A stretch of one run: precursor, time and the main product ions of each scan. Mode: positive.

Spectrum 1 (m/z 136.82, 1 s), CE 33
ProductMz,int
118.03,0.03
118.99,1.00
136.85,0.03

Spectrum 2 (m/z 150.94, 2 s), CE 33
ProductMz,int
107.04,0.03
108.98,0.02
117.95,0.02
121.97,0.06
123.03,0.46
131.85,0.22
132.90,1.00
150.97,0.23

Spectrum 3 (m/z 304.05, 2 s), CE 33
ProductMz,int
111.01,0.02
199.14,0.20
285.40,0.03
286.03,0.04
286.94,1.00

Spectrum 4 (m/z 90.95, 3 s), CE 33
ProductMz,int
61.94,0.04
72.99,0.08
91.02,1.00

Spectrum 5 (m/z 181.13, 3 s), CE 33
ProductMz,int
132.07,0.03
133.03,0.58
134.00,1.00
135.15,0.30
136.12,0.03
148.89,0.03
161.01,0.02
162.13,0.07
163.05,0.33
164.04,0.05

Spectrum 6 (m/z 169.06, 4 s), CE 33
ProductMz,int
109.10,0.02
121.97,0.07
123.08,0.07
131.86,0.02
133.01,0.02
140.02,0.14
141.07,1.00
149.31,0.03
149.93,0.22
151.01,0.64
151.93,0.23

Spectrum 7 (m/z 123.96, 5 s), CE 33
ProductMz,int
67.85,0.11
94.86,0.03
106.20,0.08
106.87,1.00
123.95,0.69

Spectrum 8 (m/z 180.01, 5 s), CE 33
ProductMz,int
122.94,0.06
131.93,0.09
132.95,0.62
133.92,0.57
135.00,0.17
146.89,0.11
150.93,0.09
151.92,0.04
160.88,0.15
162.00,0.22
162.97,1.00
180.18,0.03

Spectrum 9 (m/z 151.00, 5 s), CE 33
ProductMz,int
89.05,0.04
104.94,0.02
107.08,0.07
108.98,0.04
121.89,0.13
122.91,1.00
124.04,0.12
131.19,0.06
131.87,0.39
132.92,0.51
134.08,0.02
151.02,0.33

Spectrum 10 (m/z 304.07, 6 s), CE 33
ProductMz,int
111.01,0.02
199.06,0.17
285.36,0.03
286.20,0.10
286.89,1.00

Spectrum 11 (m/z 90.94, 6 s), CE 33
ProductMz,int
61.88,0.04
72.94,0.11
74.01,0.04
90.94,1.00

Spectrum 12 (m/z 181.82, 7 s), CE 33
ProductMz,int
133.02,0.51
133.91,1.00
134.97,0.41
136.05,0.06
148.96,0.03
161.88,0.04
163.19,0.10
163.95,0.18
164.92,0.02

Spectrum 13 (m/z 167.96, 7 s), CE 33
ProductMz,int
107.05,0.02
111.01,0.02
120.98,0.21
121.99,0.12
122.95,0.08
124.99,0.03
131.98,0.03
134.81,0.07
135.93,0.02
139.11,0.10
139.99,0.16
148.96,0.39
149.85,1.00
150.98,0.39
167.89,0.05

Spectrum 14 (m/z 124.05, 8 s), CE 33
ProductMz,int
67.92,0.08
78.86,0.02
95.05,0.03
106.06,0.03
106.90,1.00
123.97,0.52

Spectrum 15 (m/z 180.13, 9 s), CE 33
ProductMz,int
122.92,0.03
131.92,0.07
133.01,0.71
134.05,1.00
134.99,0.23
146.92,0.04
150.85,0.05
152.01,0.02
161.11,0.11
161.98,0.15
163.04,0.77
179.93,0.03

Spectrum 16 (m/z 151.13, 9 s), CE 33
ProductMz,int
88.93,0.05
105.11,0.03
106.98,0.04
109.01,0.04
122.02,0.15
123.00,1.00
123.99,0.20
131.20,0.06
131.89,0.45
132.93,0.41
134.06,0.03
151.01,0.37

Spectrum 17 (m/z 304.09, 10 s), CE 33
ProductMz,int
111.03,0.03
199.16,0.23
285.25,0.02
286.38,0.27
287.00,1.00

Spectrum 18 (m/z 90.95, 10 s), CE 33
ProductMz,int
61.84,0.06
72.92,0.11
74.00,0.03
90.80,1.00

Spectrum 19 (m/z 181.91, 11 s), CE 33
ProductMz,int
133.00,0.49
133.94,1.00
134.95,0.40
136.00,0.05
148.90,0.02
162.02,0.03
163.13,0.08
163.98,0.23
165.07,0.03

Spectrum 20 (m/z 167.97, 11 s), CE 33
ProductMz,int
84.02,0.04
84.97,0.02
106.87,0.04
121.05,0.28
121.98,0.14
122.98,0.05
125.06,0.02
129.85,0.02
131.91,0.03
134.78,0.10
136.05,0.02
138.91,0.12
140.01,0.17
149.10,0.38
149.97,1.00
151.09,0.55
167.83,0.03

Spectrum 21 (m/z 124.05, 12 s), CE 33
ProductMz,int
67.83,0.08
94.84,0.02
105.99,0.04
107.00,1.00
123.84,0.55

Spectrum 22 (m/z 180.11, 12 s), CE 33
ProductMz,int
122.99,0.03
131.97,0.10
133.00,0.70
133.95,0.83
134.99,0.23
146.75,0.07
150.98,0.07
151.98,0.03
160.93,0.13
161.97,0.21
163.11,1.00
180.01,0.03

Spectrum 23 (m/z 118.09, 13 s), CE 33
ProductMz,int
72.00,0.03
73.90,0.01
74.81,0.02
84.86,0.02
88.89,0.01
99.05,0.02
99.95,0.04
100.89,0.04
117.95,1.00

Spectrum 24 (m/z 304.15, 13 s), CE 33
ProductMz,int
199.08,0.15
285.93,0.07
286.80,1.00

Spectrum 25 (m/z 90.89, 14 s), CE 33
ProductMz,int
58.92,0.01
61.08,0.01
61.95,0.04
71.90,0.02
72.96,0.09
73.99,0.05
90.81,1.00

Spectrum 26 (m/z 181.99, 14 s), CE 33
ProductMz,int
133.08,0.56
134.06,1.00
135.03,0.46
135.99,0.06
162.04,0.04
163.17,0.10
163.93,0.29
165.09,0.04

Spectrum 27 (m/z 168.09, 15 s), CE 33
ProductMz,int
111.16,0.02
121.01,0.21
121.89,0.15
122.91,0.05
124.87,0.03
132.01,0.02
134.94,0.06
138.97,0.07
140.09,0.17
141.04,0.02
149.01,0.24
149.87,1.00
150.90,0.54
168.04,0.05

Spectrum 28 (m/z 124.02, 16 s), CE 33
ProductMz,int
67.75,0.08
94.87,0.03
105.93,0.05
106.91,1.00
123.99,0.52

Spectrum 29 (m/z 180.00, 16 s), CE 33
ProductMz,int
122.92,0.04
132.04,0.08
133.00,0.53
133.95,0.51
135.01,0.15
136.96,0.02
146.83,0.07
151.05,0.07
152.00,0.04
160.90,0.17
161.99,0.22
162.99,1.00

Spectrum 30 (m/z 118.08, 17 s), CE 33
ProductMz,int
71.81,0.04
74.73,0.03
84.98,0.02
89.99,0.01
98.83,0.03
100.00,0.05
100.88,0.03
118.02,1.00

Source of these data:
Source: Nicotiana tabacum
Run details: strain: White Burley; method: LC-MS positive ion mode, Thermo LTQ; material: leaf
Project: M-CMV infected Nicotiana tabacum
